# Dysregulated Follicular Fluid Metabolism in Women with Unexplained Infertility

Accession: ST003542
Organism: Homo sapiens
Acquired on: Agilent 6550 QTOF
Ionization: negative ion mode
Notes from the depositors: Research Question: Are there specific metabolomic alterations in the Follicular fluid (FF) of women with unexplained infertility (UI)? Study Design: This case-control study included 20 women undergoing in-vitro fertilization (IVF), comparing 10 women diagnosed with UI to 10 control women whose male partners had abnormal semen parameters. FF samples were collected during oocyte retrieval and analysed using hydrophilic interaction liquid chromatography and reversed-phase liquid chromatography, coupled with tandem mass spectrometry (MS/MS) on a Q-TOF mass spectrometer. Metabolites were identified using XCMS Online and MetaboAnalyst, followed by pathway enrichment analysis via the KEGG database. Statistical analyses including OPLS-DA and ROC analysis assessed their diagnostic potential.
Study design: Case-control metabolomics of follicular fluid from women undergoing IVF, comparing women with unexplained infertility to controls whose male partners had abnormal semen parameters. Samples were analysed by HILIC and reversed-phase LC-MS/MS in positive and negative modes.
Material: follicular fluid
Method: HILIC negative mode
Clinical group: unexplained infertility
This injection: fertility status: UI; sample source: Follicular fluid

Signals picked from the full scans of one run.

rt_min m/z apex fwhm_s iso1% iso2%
10.73 140.9927 6.5e2 24 - -
10.73 222.8430 6.3e2 43 - -
10.73 186.8733 5.8e2 45 - -
10.73 134.9920 3.4e2 17 - -
10.73 130.8894 3.4e2 24 - -
10.74 257.1759 9.3e2 5 - -
10.74 182.9882 6.5e2 15 - -
10.74 265.0861 4.8e2 17 - -
10.74 343.9968 2.9e2 23 - -
10.76 199.0008 1.0e3 16 - -
10.76 212.9933 8.9e2 10 - -
10.76 176.9957 8.0e2 22 - -
10.76 403.0027 7.1e2 11 - -
10.76 332.9177 6.0e2 94 - -
10.76 397.0021 4.1e2 11 - -
10.80 190.0158 5.4e2 36 - -
10.80 110.9764 5.2e2 47 - -
10.80 376.9869 4.7e2 13 - -
10.80 379.0090 4.6e2 24 - -
10.80 309.1733 3.6e2 21 - -
10.84 255.1608 8.7e2 42 - -
10.84 405.0114 7.9e2 10 - -
10.84 273.8272 7.6e2 17 - -
10.84 620.3003 7.4e2 57 - -
10.84 115.9198 6.2e2 23 - -
10.84 352.9991 6.1e2 14 - -
10.84 239.0007 5.3e2 12 - -
10.84 363.0002 4.6e2 12 - -
10.84 159.8459 3.6e2 21 - -
10.84 249.9749 3.6e2 14 - -
10.86 214.9916 8.0e2 17 - -
10.86 325.1839 7.8e2 30 - -
10.86 347.0008 6.7e2 16 - -
10.86 145.0120 6.2e2 20 - -
10.86 188.9945 5.6e2 24 - -
10.86 297.0253 5.1e2 17 - -
10.86 443.0154 4.8e2 21 - -
10.86 421.1571 3.3e2 13 - -
10.90 293.1773 8.3e2 27 - -
10.90 333.0040 7.6e2 42 - -
10.90 158.9801 6.2e2 17 - -
10.90 326.0318 5.5e2 41 - -
10.90 349.1132 4.4e2 18 - -
10.93 210.9976 9.0e2 19 - -
10.93 289.0071 8.9e2 30 - -
10.93 259.9196 5.8e2 23 - -
10.93 398.9994 4.6e2 16 - -
10.93 253.1093 4.6e2 34 - -
10.93 394.9835 3.9e2 22 - -
10.93 311.2245 2.7e2 13 - -
10.95 338.9938 8.0e2 12 - -
10.95 315.0137 7.5e2 10 - -
10.95 258.8190 7.1e2 65 - -
10.95 314.9846 6.4e2 13 - -
10.95 303.0849 4.0e2 17 - -
10.95 429.0175 3.7e2 14 - -
10.95 260.8145 3.1e2 10 - -
10.95 461.0153 2.9e2 13 - -
10.97 292.9848 1.0e3 52 - -
10.97 343.0004 6.8e2 7 - -
10.97 326.0262 5.7e2 9 - -
10.97 156.9945 5.1e2 34 - -
10.97 312.9103 5.0e2 27 - -
10.97 194.0824 5.0e2 31 - -
11.02 282.9983 9.9e2 8 - -
11.02 367.0058 8.8e2 25 - -
11.02 197.0041 7.4e2 13 - -
11.02 157.8625 6.7e2 127 - -
11.02 330.9999 6.3e2 13 - -
11.02 139.0033 5.6e2 53 - -
11.02 423.0048 5.1e2 16 - -
11.02 154.8688 5.0e2 26 - -
11.02 159.0286 4.9e2 30 - -
11.02 175.8291 4.8e2 53 - -
11.02 177.9043 4.6e2 63 - -
11.02 435.0098 4.6e2 11 - -
11.02 373.9026 4.4e2 56 - -
11.02 421.1545 4.1e2 27 - -
11.02 646.2462 3.6e2 10 - -
11.03 304.9918 1.0e3 10 - -
11.03 278.9885 8.4e2 32 - -
11.03 243.1609 5.9e2 34 - -
11.03 183.0072 5.5e2 21 - -
11.03 343.9907 4.1e2 12 - -
11.03 122.0249 3.4e2 42 - -
11.05 292.9890 1.0e3 16 - -
11.05 355.0117 9.7e2 32 - -
11.05 128.9982 8.6e2 16 - -
11.05 289.0011 8.6e2 23 - -
11.05 317.0036 7.9e2 25 - -
11.05 128.0105 6.5e2 29 - -
11.05 135.0063 5.7e2 18 - -
11.05 331.0199 5.6e2 11 - -
11.05 126.9045 5.3e2 53 - -
11.07 249.0602 8.2e2 24 - -
11.07 385.0045 5.6e2 20 - -
11.07 200.9994 5.0e2 5 - -
11.07 200.9531 4.7e2 31 - -
11.07 135.0446 4.5e2 10 - -
11.07 205.0340 4.2e2 14 - -
